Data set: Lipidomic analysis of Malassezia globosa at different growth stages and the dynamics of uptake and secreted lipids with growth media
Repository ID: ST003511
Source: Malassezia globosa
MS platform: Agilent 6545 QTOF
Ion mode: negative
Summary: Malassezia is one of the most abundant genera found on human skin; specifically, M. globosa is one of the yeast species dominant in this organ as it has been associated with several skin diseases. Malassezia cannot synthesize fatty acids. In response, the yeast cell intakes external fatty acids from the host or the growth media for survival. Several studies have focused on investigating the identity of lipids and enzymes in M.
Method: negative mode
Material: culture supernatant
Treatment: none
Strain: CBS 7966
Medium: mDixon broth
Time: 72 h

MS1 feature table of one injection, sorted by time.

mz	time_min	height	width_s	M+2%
915.602	9.17	1.1e3	3	-
173.028	9.18	1.1e3	2	-
737.183	9.18	1.1e3	10	-
783.171	9.21	1.8e3	13	-
190.019	9.21	1.6e3	5	-
489.319	9.21	1.2e3	5	-
233.030	9.21	9.6e2	7	-
105.017	9.22	1.5e3	9	-
114.936	9.22	9.4e2	2	-
684.523	9.22	1.0e3	4	-
172.830	9.23	1.3e3	15	-
159.033	9.24	1.1e3	6	-
161.024	9.24	1.0e3	1	-
255.234	9.24	1.0e3	3	-
955.971	9.26	2.2e3	9	-
170.833	9.26	1.9e3	3	-
177.002	9.26	1.0e3	8	-
489.311	9.28	9.7e2	6	-
159.022	9.28	9.4e2	4	-
156.015	9.29	1.3e3	3	-
784.172	9.30	1.2e3	14	-
782.174	9.30	9.9e2	16	-
160.010	9.32	9.0e2	4	-
109.041	9.33	1.1e3	2	-
249.021	9.33	2.0e3	32	-
218.031	9.33	1.5e3	12	-
785.171	9.33	9.7e2	10	-
220.030	9.33	9.7e2	2	-
669.511	9.34	1.5e3	5	-
220.027	9.34	1.4e3	3	-
128.002	9.34	1.3e3	2	-
146.012	9.36	1.8e3	3	-
219.049	9.37	1.0e3	7	-
217.035	9.37	1.0e3	17	-
231.013	9.38	1.1e3	12	-
104.020	9.38	1.1e3	5	-
104.001	9.38	1.0e3	4	-
247.024	9.39	1.2e3	2	-
128.998	9.39	1.2e3	1	-
489.316	9.40	1.0e3	6	-
189.022	9.42	9.6e2	3	-
125.900	9.43	1.6e3	5	-
245.029	9.43	1.0e3	10	-
148.008	9.44	1.2e3	13	-
116.929	9.45	1.1e3	7	-
230.014	9.50	9.0e2	12	-
207.010	9.50	1.3e3	6	-
559.330	9.52	9.7e2	11	-
136.862	9.53	1.4e3	2	-
177.016	9.53	9.1e2	7	-
231.013	9.54	1.0e3	9	-
245.029	9.57	9.2e2	3	-
263.035	9.57	9.0e2	3	-
103.001	9.57	1.9e3	2	-
159.021	9.58	1.0e3	8	-
754.526	9.60	1.2e3	3	-
182.988	9.62	1.3e3	5	-
160.009	9.66	1.1e3	6	-
130.041	9.67	1.1e3	6	-
239.060	9.68	1.2e3	7	-
245.029	9.68	1.0e3	6	-
139.007	9.70	1.2e3	4	-
233.029	9.70	9.6e2	6	-
161.004	9.72	1.0e3	4	-
147.008	9.73	1.9e3	3	-
107.025	9.73	9.4e2	3	-
263.036	9.73	9.1e2	12	-
231.012	9.75	1.1e3	26	-
177.000	9.76	9.9e2	3	-
148.008	9.77	9.8e2	9	-
104.997	9.77	1.6e3	1	-
206.015	9.77	1.4e3	5	-
461.310	9.78	9.5e2	10	-
173.010	9.80	9.5e2	4	-
262.039	9.80	1.1e3	3	-
116.026	9.83	1.2e3	2	-
112.007	9.83	1.1e3	3	-
234.026	9.83	1.6e3	3	-
235.023	9.84	1.3e3	11	-
146.012	9.85	1.7e3	4	-
247.061	9.87	9.0e2	9	-
113.003	9.88	1.7e3	7	-
182.989	9.89	1.3e3	3	-
176.020	9.91	1.3e3	2	-
772.537	9.92	1.3e3	5	-
774.551	9.92	9.0e2	4	-
247.025	9.92	2.0e3	9	-
730.546	9.92	1.6e3	5	-
749.534	9.92	1.5e3	3	-
218.929	9.92	1.2e3	3	-
1374.083	9.92	1.1e3	3	65
158.024	9.92	9.9e2	7	-
284.267	9.92	9.8e2	2	-
754.526	9.93	2.1e3	4	-
559.330	9.93	1.2e3	4	-
800.547	9.93	1.1e3	4	40
750.536	9.94	9.8e2	5	-
417.324	9.94	1.1e3	6	-
143.901	9.95	2.0e3	2	-
451.294	9.96	1.3e3	3	-
532.318	9.96	1.2e3	4	-
130.041	9.98	9.1e2	3	-
129.021	9.99	2.0e3	10	-
132.923	10.00	1.3e3	6	-
219.050	10.01	1.1e3	3	-
218.015	10.01	9.5e2	3	-
559.325	10.01	8.9e2	3	-
123.902	10.04	2.1e3	5	-
132.013	10.05	1.6e3	12	-
284.269	10.06	1.1e3	2	-
756.561	10.06	1.0e3	3	-
798.554	10.06	9.8e2	5	-
780.542	10.07	1.4e3	6	-
245.030	10.07	1.0e3	5	-
175.874	10.07	1.0e3	4	-
116.025	10.08	1.3e3	5	-
115.921	10.08	1.5e3	5	-
149.005	10.09	1.4e3	5	-
293.179	10.09	1.1e3	6	-
805.983	10.09	1.1e3	4	-
177.016	10.09	1.1e3	2	-
161.005	10.10	1.0e3	3	-
104.997	10.11	1.5e3	4	-
647.519	10.13	1.0e3	3	-
646.515	10.15	2.2e3	4	-
311.170	10.16	1.8e3	2	-
132.923	10.16	1.5e3	2	-
177.016	10.18	1.1e3	2	-
532.323	10.18	9.1e2	4	-
219.048	10.18	9.1e2	9	-
156.013	10.19	1.7e3	2	-
128.998	10.20	1.2e3	11	-
219.011	10.20	1.2e3	3	-
451.293	10.21	1.0e3	2	-
218.031	10.24	1.9e3	3	-
207.010	10.25	1.3e3	2	-
489.312	10.25	1.3e3	2	-
116.026	10.26	1.1e3	3	-
983.993	10.27	1.0e3	7	-
489.311	10.29	1.0e3	2	-
115.921	10.30	2.1e3	2	-
255.234	10.35	1.0e3	7	-
233.029	10.35	9.8e2	5	-
128.998	10.36	1.2e3	3	-
177.001	10.37	1.1e3	2	-
461.311	10.38	1.1e3	7	-
159.021	10.38	1.0e3	2	-
460.315	10.38	9.0e2	4	-
701.587	10.39	1.1e3	10	-
175.021	10.40	1.9e3	5	-
125.900	10.41	1.3e3	6	-
177.017	10.42	1.0e3	2	-
128.998	10.43	1.0e3	4	-
161.005	10.43	1.0e3	8	-
207.011	10.46	1.2e3	5	-
219.011	10.46	1.1e3	1	-
335.012	10.46	9.1e2	3	-
219.049	10.47	1.1e3	6	-
983.992	10.48	1.1e3	3	-
149.004	10.49	1.6e3	3	-
247.061	10.49	1.2e3	3	-
134.895	10.50	9.1e2	5	-
221.024	10.51	1.3e3	5	-
230.014	10.51	1.1e3	7	-
128.998	10.51	9.2e2	2	-
885.203	10.52	1.2e3	8	-
461.312	10.53	1.1e3	14	-
811.202	10.54	1.5e3	11	-
102.005	10.54	1.0e3	3	-
159.022	10.54	9.9e2	3	-
886.202	10.55	9.1e2	4	-
812.203	10.55	1.2e3	8	-
857.190	10.56	2.2e3	7	-
858.191	10.56	1.9e3	7	30
174.024	10.57	1.6e3	5	-
107.025	10.57	1.0e3	8	-
112.007	10.58	1.3e3	2	-
104.021	10.58	9.5e2	6	-
856.194	10.59	9.8e2	8	-
177.001	10.59	9.8e2	6	-
220.028	10.60	1.2e3	9	-
186.007	10.61	2.2e3	10	-
168.836	10.61	1.5e3	3	-
246.026	10.65	1.8e3	3	-
255.233	10.66	1.1e3	3	-
245.029	10.66	9.6e2	2	-
109.041	10.67	1.0e3	8	-
485.317	10.67	1.0e3	12	-
262.039	10.69	1.2e3	3	-
221.009	10.69	9.2e2	7	-
104.021	10.71	1.1e3	10	-
163.004	10.71	9.3e2	4	-
128.001	10.72	1.7e3	1	-
651.500	10.72	9.2e2	2	-
173.011	10.74	1.1e3	5	-
248.025	10.77	1.8e3	3	-
139.007	10.80	1.4e3	4	-
128.999	10.81	1.4e3	2	-
149.004	10.83	1.3e3	3	-
132.923	10.84	1.0e3	5	-
161.005	10.85	1.3e3	5	-
102.005	10.86	1.0e3	4	-
945.206	10.87	9.0e2	6	-
239.060	10.88	1.6e3	4	-
223.028	10.88	1.2e3	5	-
129.004	10.90	9.6e2	3	-
202.999	10.91	9.3e2	9	-
443.351	10.91	9.7e2	2	-
233.030	10.91	9.4e2	15	-
219.028	10.95	1.6e3	2	-
231.013	10.95	1.0e3	19	-
177.016	10.96	1.3e3	1	-
714.571	10.97	1.4e3	5	-
230.014	10.97	1.3e3	2	-
119.025	11.00	1.2e3	2	-
130.041	11.01	9.9e2	3	-
116.928	11.01	1.3e3	2	-
104.001	11.02	1.2e3	5	-
109.041	11.02	9.3e2	7	-
159.026	11.02	9.0e2	3	-
461.311	11.02	9.7e2	7	-
206.013	11.03	9.8e2	2	-
174.828	11.05	9.4e2	12	-
284.269	11.06	9.2e2	17	-
231.011	11.09	1.2e3	3	-
503.321	11.11	9.2e2	9	-
175.874	11.11	8.9e2	9	-
177.001	11.12	9.0e2	5	-
189.022	11.16	1.1e3	2	-
118.997	11.18	1.1e3	4	-
132.013	11.20	1.9e3	7	-
601.487	11.20	1.1e3	4	-
116.026	11.20	1.2e3	9	-
232.013	11.21	1.9e3	29	-
159.022	11.22	9.8e2	5	-
230.014	11.26	1.1e3	3	-
146.012	11.27	2.0e3	7	-
148.008	11.29	1.3e3	2	-
245.029	11.29	9.5e2	32	-
136.862	11.31	1.2e3	4	-
107.025	11.31	9.4e2	5	-
234.026	11.32	1.3e3	2	-
104.997	11.33	2.0e3	3	-
207.010	11.33	1.3e3	11	-
134.895	11.33	9.9e2	6	-
132.923	11.35	1.6e3	11	-
459.315	11.35	1.0e3	2	-
174.828	11.36	1.1e3	3	-
200.023	11.36	9.3e2	9	-
219.011	11.36	9.2e2	14	-
143.901	11.37	2.3e3	7	-
248.971	11.38	2.3e3	12	-
174.024	11.39	1.9e3	3	-
627.502	11.39	1.3e3	3	-
105.017	11.40	1.8e3	3	-
206.015	11.40	1.5e3	5	-
471.382	11.40	9.1e2	9	-
119.025	11.40	8.9e2	9	-
133.010	11.41	2.2e3	15	-
247.061	11.41	1.2e3	6	-
233.030	11.45	9.6e2	8	-
443.351	11.45	1.0e3	2	-
172.831	11.46	1.6e3	6	-
513.328	11.46	1.2e3	2	-
160.010	11.46	1.2e3	4	-
245.030	11.47	1.1e3	4	-
173.028	11.47	1.0e3	2	-
125.900	11.48	1.3e3	4	-
276.019	11.48	9.5e2	3	-
221.009	11.48	9.9e2	3	-
219.012	11.50	1.1e3	2	-
517.321	11.52	1.2e3	6	-
112.007	11.53	1.5e3	3	-
201.055	11.53	9.2e2	2	-
103.002	11.54	2.0e3	2	-
246.026	11.55	1.5e3	4	-
245.030	11.56	1.3e3	3	-
191.016	11.56	1.7e3	8	-
219.028	11.56	1.4e3	10	-
221.025	11.58	1.0e3	5	-
461.333	11.58	1.0e3	2	-
247.061	11.58	9.9e2	4	-
149.004	11.58	1.3e3	8	-
231.013	11.59	1.2e3	26	-
128.001	11.60	1.2e3	5	-
247.025	11.61	1.3e3	9	-
673.543	11.62	1.2e3	5	-
104.997	11.62	2.0e3	5	-
674.545	11.63	1.1e3	4	-
160.009	11.64	9.7e2	3	-
116.928	11.64	9.0e2	9	-
217.034	11.65	1.0e3	11	-
192.015	11.66	9.2e2	10	-
246.065	11.66	9.1e2	6	-
915.601	11.67	1.1e3	5	-
119.025	11.68	9.0e2	4	-
337.207	11.69	9.8e2	2	-
544.352	11.70	1.7e3	5	-
128.998	11.71	1.2e3	2	-
573.362	11.71	1.2e3	5	-
219.049	11.72	1.3e3	5	-
107.025	11.72	1.1e3	5	-
247.024	11.73	1.4e3	7	-
235.023	11.73	1.3e3	7	-
193.012	11.74	9.4e2	7	-
132.013	11.74	1.6e3	10	-
278.033	11.74	1.0e3	3	-
202.998	11.76	1.1e3	6	-
149.004	11.79	1.5e3	3	-
129.021	11.81	2.0e3	5	-
177.016	11.81	1.4e3	4	-
132.013	11.84	1.8e3	5	-
746.611	11.84	1.4e3	10	-
558.333	11.85	1.1e3	2	-
709.649	11.86	2.0e3	9	-
219.011	11.86	9.1e2	6	-
159.022	11.87	9.2e2	9	-
930.211	11.87	1.3e3	5	-
220.028	11.87	1.2e3	4	-
461.311	11.89	1.6e3	34	-
959.220	11.89	1.2e3	7	-
710.654	11.90	9.8e2	6	-
960.220	11.91	9.7e2	7	68
460.314	11.91	9.6e2	8	-
185.009	11.91	9.4e2	6	-
172.831	11.92	1.7e3	2	-
123.902	11.93	1.7e3	3	-
885.222	11.93	1.6e3	7	-
884.223	11.94	1.1e3	3	-
125.899	11.96	1.2e3	3	-
190.019	11.98	1.8e3	4	-
156.014	11.98	1.3e3	20	-
887.221	11.98	9.5e2	9	-
146.012	11.99	1.8e3	9	-
139.006	12.00	1.5e3	2	-
168.836	12.02	1.3e3	5	-
443.350	12.02	9.1e2	14	-
173.010	12.03	1.5e3	2	-
262.039	12.03	9.1e2	15	-
247.063	12.03	1.1e3	1	-
231.012	12.05	1.0e3	17	-
104.001	12.08	9.2e2	8	-
517.322	12.08	1.1e3	32	-
559.329	12.09	1.8e3	28	-
415.321	12.10	1.2e3	2	-
417.324	12.11	1.4e3	13	-
239.060	12.12	1.2e3	5	-
532.320	12.12	1.0e3	16	-
223.029	12.12	9.3e2	8	-
125.899	12.12	1.3e3	3	-
128.999	12.13	1.5e3	4	-
293.179	12.13	1.4e3	9	-
1020.225	12.13	9.4e2	5	-
182.988	12.14	1.3e3	4	-
163.004	12.14	1.0e3	4	-
218.033	12.14	1.2e3	2	-
161.005	12.14	9.3e2	9	-
177.001	12.15	9.6e2	6	-
1019.227	12.16	9.3e2	5	-
219.029	12.17	1.5e3	6	-
105.017	12.19	1.2e3	3	-
129.021	12.20	1.8e3	3	-
148.008	12.20	1.0e3	5	-
460.315	12.25	1.1e3	10	-
247.061	12.26	9.3e2	13	-
247.024	12.27	1.4e3	8	-
177.016	12.29	1.1e3	6	-
221.024	12.30	1.2e3	2	-
207.011	12.32	1.1e3	6	-
161.004	12.32	1.0e3	4	-
112.006	12.33	1.5e3	2	-
473.311	12.34	1.3e3	2	-
139.007	12.35	9.2e2	15	-
128.999	12.35	1.5e3	3	-
104.021	12.36	1.0e3	3	-
218.032	12.40	1.8e3	7	-
841.194	12.41	1.1e3	5	-
206.015	12.42	1.5e3	2	-
176.020	12.42	1.3e3	4	-
192.014	12.42	9.0e2	3	-
246.026	12.44	1.5e3	9	-
220.028	12.44	1.1e3	4	-
217.034	12.44	1.1e3	2	-
532.321	12.44	1.0e3	5	-
337.205	12.45	1.0e3	2	-
233.029	12.45	9.7e2	8	-
174.828	12.48	1.0e3	3	-
247.024	12.48	1.5e3	13	-
231.012	12.50	1.2e3	15	-
190.019	12.51	1.8e3	11	-
177.001	12.55	1.4e3	3	-
123.902	12.56	1.6e3	4	-
203.034	12.56	9.6e2	5	-
132.923	12.58	1.8e3	2	-
148.008	12.58	1.3e3	2	-
113.003	12.61	2.2e3	4	-
129.003	12.61	1.1e3	6	-
218.014	12.61	9.3e2	12	-
461.311	12.63	1.2e3	8	-
163.003	12.63	1.0e3	5	-
